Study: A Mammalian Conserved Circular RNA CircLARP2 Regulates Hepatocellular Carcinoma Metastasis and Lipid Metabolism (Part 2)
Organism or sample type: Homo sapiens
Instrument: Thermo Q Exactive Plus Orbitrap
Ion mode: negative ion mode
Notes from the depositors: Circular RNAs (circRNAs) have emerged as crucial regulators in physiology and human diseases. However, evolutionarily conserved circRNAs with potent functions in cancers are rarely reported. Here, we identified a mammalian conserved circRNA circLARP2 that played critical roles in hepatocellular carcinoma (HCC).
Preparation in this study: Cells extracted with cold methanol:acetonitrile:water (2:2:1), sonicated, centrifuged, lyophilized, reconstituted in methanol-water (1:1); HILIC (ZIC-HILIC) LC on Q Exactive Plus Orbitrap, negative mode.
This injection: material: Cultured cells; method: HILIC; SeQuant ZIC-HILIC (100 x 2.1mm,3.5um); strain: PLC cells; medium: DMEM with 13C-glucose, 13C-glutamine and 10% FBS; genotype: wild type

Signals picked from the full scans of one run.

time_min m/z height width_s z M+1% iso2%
13.67 838.558 6.2e5 8 - - -
13.67 738.906 2.9e5 6 - - -
13.67 854.598 2.0e5 5 - - -
13.67 330.981 1.6e5 6 - - -
13.68 521.914 4.3e5 7 - - -
13.68 398.968 3.0e5 6 - - -
13.68 821.525 2.1e5 4 - - -
13.68 288.953 1.9e5 6 - - -
13.68 158.912 1.7e5 5 - - -
13.68 874.881 1.5e5 6 - - -
13.69 385.939 4.7e5 6 1 38 -
13.69 198.931 2.6e5 12 - - -
13.69 318.952 2.4e5 6 - - -
13.69 362.948 2.1e5 4 - - -
13.69 646.857 1.9e5 7 - - -
13.69 330.885 1.9e5 6 - - -
13.69 376.903 1.6e5 6 - - -
13.69 453.926 4.9e5 7 1 43 -
13.69 250.964 3.0e5 7 - - -
13.69 126.031 2.1e5 7 - - -
13.69 170.944 1.8e5 8 - - -
13.70 109.052 1.0e6 3 1 5 -
13.70 238.932 9.1e5 8 - - -
13.70 672.859 5.3e5 5 - - -
13.70 442.894 4.7e5 6 - - -
13.71 604.872 8.5e5 4 1 9 -
13.71 306.919 7.7e5 7 - - -
13.71 740.847 3.7e5 4 - - -
13.71 510.881 3.7e5 6 - - -
13.71 578.869 3.1e5 7 - - -
13.71 808.835 2.0e5 4 - - -
13.71 104.954 1.8e5 7 - - -
13.71 141.019 1.8e5 9 - - -
13.71 536.884 9.3e5 5 1 7 8
13.71 468.896 8.8e5 4 1 9 8
13.71 400.909 6.3e5 4 - - -
13.71 171.947 4.5e5 3 - - -
13.71 201.994 4.3e5 3 - - -
13.71 374.906 4.2e5 7 - - -
13.71 102.957 4.1e5 8 - - -
13.71 339.948 3.1e5 2 - - -
13.71 308.916 2.5e5 7 - - -
13.71 203.973 2.1e5 3 - - -
13.71 174.962 1.8e5 2 - - -
13.71 218.952 1.7e5 3 - - -
13.72 332.922 6.0e5 4 - - -
13.73 264.934 3.6e5 5 - - -
13.73 134.047 3.2e5 7 - - -
13.73 187.942 4.2e5 3 - - -
13.73 180.923 3.6e5 2 - - -
13.73 182.921 2.3e5 3 - - -
13.73 176.843 1.8e5 4 - - -
13.73 351.904 1.6e5 2 - - -
13.73 157.012 1.5e5 3 - - -
13.74 430.928 7.6e5 2 1 19 -
13.74 566.903 4.9e5 1 1 16 -
13.74 600.854 4.9e5 2 - - -
13.74 498.916 4.6e5 2 1 19 -
13.74 668.841 3.5e5 2 - - -
13.74 634.891 2.4e5 2 - - -
13.74 534.861 2.3e5 2 - - -
13.74 284.925 1.9e5 1 - - -
13.74 602.849 1.7e5 2 - - -
13.74 388.859 1.7e5 2 - - -
13.74 352.912 1.5e5 1 - - -
13.74 464.878 1.1e6 2 - - -
13.74 532.866 7.1e5 2 - - -
13.74 466.874 4.0e5 2 - - -
13.74 412.865 2.9e5 2 - - -
13.74 386.862 2.8e5 2 - - -
13.74 646.847 2.1e5 2 - - -
13.74 216.937 1.7e5 2 - - -
13.74 400.883 1.6e5 2 - - -
13.74 344.877 1.6e5 2 - - -
13.75 173.030 9.9e5 3 1 11 -
13.75 148.939 9.4e5 3 - - -
13.75 155.979 5.6e5 2 - - -
13.75 408.934 5.3e5 2 1 41 25
13.75 578.859 5.1e5 2 - - -
13.75 612.809 4.1e5 2 - - -
13.75 148.950 3.4e5 3 - - -
13.75 614.805 3.3e5 2 - - -
13.75 318.875 2.9e5 2 - - -
13.75 476.921 2.7e5 1 1 34 -
13.75 188.888 2.7e5 6 - - -
13.75 332.896 2.4e5 2 - - -
13.75 282.899 2.4e5 2 - - -
13.75 580.855 2.3e5 2 - - -
13.75 175.969 1.9e5 2 - - -
13.75 320.871 1.8e5 2 - - -
13.75 682.792 1.6e5 1 - - -
13.75 264.909 1.6e5 1 - - -
13.75 374.896 8.4e5 2 - - -
13.75 476.834 8.3e5 2 1 18 72
13.75 510.871 7.7e5 2 1 19 47
13.75 544.822 7.4e5 2 - - -
13.75 190.888 4.1e5 6 - - -
13.75 214.911 2.8e5 2 - - -
13.75 182.900 2.5e5 3 - - -
13.75 548.814 2.0e5 2 - - -
13.75 626.760 2.0e5 2 - - -
13.75 680.796 1.9e5 2 - - -
13.75 186.888 1.7e5 4 - - -
13.76 136.894 9.6e5 3 - - -
13.76 546.817 5.6e5 2 - - -
13.76 310.902 4.7e5 2 - - -
13.76 244.909 4.5e5 2 - - -
13.76 150.916 4.2e5 3 - - -
13.76 145.919 3.9e5 3 - - -
13.76 150.934 3.8e5 3 - - -
13.76 196.922 3.8e5 3 - - -
13.76 462.855 3.2e5 3 - - -
13.76 356.907 2.7e5 2 - - -
13.76 264.915 2.7e5 2 - - -
13.76 115.929 2.6e5 3 - - -
13.76 408.847 2.4e5 3 - - -
13.76 106.926 2.3e5 3 - - -
13.76 216.914 2.3e5 2 - - -
13.76 184.890 2.3e5 8 - - -
13.76 480.826 2.1e5 2 - - -
13.76 464.851 2.1e5 2 - - -
13.76 410.842 2.0e5 2 - - -
13.76 262.900 2.0e5 2 - - -
13.76 530.843 2.0e5 2 - - -
13.76 660.800 1.9e5 3 - - -
13.76 694.748 1.8e5 1 - - -
13.76 246.904 1.8e5 2 - - -
13.76 624.765 1.6e5 2 - - -
13.76 692.753 1.6e5 1 - - -
13.76 161.885 1.6e5 6 - - -
13.76 612.781 1.5e5 2 - - -
13.76 510.844 1.5e5 2 - - -
13.76 576.836 1.5e5 1 - - -
13.76 143.924 8.1e5 3 - - -
13.76 284.886 7.8e5 3 - - -
13.76 424.911 7.5e5 2 1 21 -
13.76 330.872 7.4e5 3 - - -
13.76 594.836 4.4e5 2 - - -
13.76 572.842 4.4e5 2 - - -
13.76 265.148 4.4e5 5 - - -
13.76 296.870 4.1e5 3 - - -
13.76 354.911 4.1e5 3 - - -
13.76 309.905 4.0e5 2 - - -
13.76 261.914 3.8e5 2 - - -
13.76 492.899 3.7e5 2 - - -
13.76 318.847 3.7e5 2 - - -
13.76 298.865 3.4e5 2 - - -
13.76 397.892 3.4e5 3 - - -
13.76 544.794 2.7e5 2 - - -
13.76 640.830 2.5e5 2 - - -
13.76 309.174 2.5e5 3 - - -
13.76 187.889 2.4e5 6 - - -
13.76 150.884 2.4e5 3 - - -
13.76 286.882 2.2e5 3 - - -
13.76 508.848 2.2e5 3 - - -
13.76 476.807 2.1e5 2 - - -
13.76 252.860 2.0e5 3 - - -
13.76 662.824 1.9e5 2 - - -
13.76 146.000 1.8e5 2 - - -
13.76 594.810 1.8e5 3 - - -
13.76 312.903 1.8e5 3 - - -
13.76 298.877 1.7e5 3 - - -
13.76 560.886 1.6e5 1 - - -
13.76 596.832 1.6e5 2 - - -
13.76 163.913 1.6e5 9 - - -
13.76 642.827 1.6e5 3 - - -
13.76 490.786 1.5e5 2 - - -
13.76 422.887 1.5e5 2 - - -
13.77 606.792 7.5e5 3 - - -
13.77 608.788 5.3e5 2 - - -
13.77 327.877 3.9e5 2 - - -
13.77 674.780 2.9e5 2 - - -
13.77 152.880 1.9e5 3 - - -
13.77 329.901 1.9e5 3 - - -
13.77 488.790 1.8e5 2 - - -
13.77 314.861 1.6e5 3 - - -
13.77 356.924 1.1e6 2 1 16 13
13.77 526.849 1.1e6 2 1 11 35
13.77 504.854 8.3e5 2 1 24 85
13.77 344.851 6.2e5 3 - - -
13.77 193.927 6.0e5 3 - - -
13.77 206.874 5.1e5 3 - - -
13.77 474.809 4.7e5 2 - - -
13.77 147.921 3.9e5 2 - - -
13.77 208.870 3.2e5 3 - - -
13.77 402.917 3.1e5 2 - - -
13.77 738.746 3.0e5 2 - - -
13.77 610.785 2.7e5 3 - - -
13.77 250.864 2.5e5 2 - - -
13.77 332.827 2.4e5 3 - - -
13.77 330.831 2.2e5 4 - - -
13.77 201.941 2.1e5 2 - - -
13.77 138.892 2.0e5 7 - - -
13.77 674.753 1.9e5 1 - - -
13.77 722.770 1.8e5 3 - - -
13.77 329.874 1.6e5 3 - - -
13.77 474.835 1.5e5 7 - - -
13.77 131.876 1.5e5 4 - - -
13.77 542.798 5.0e5 2 - - -
13.77 376.893 4.4e5 4 - - -
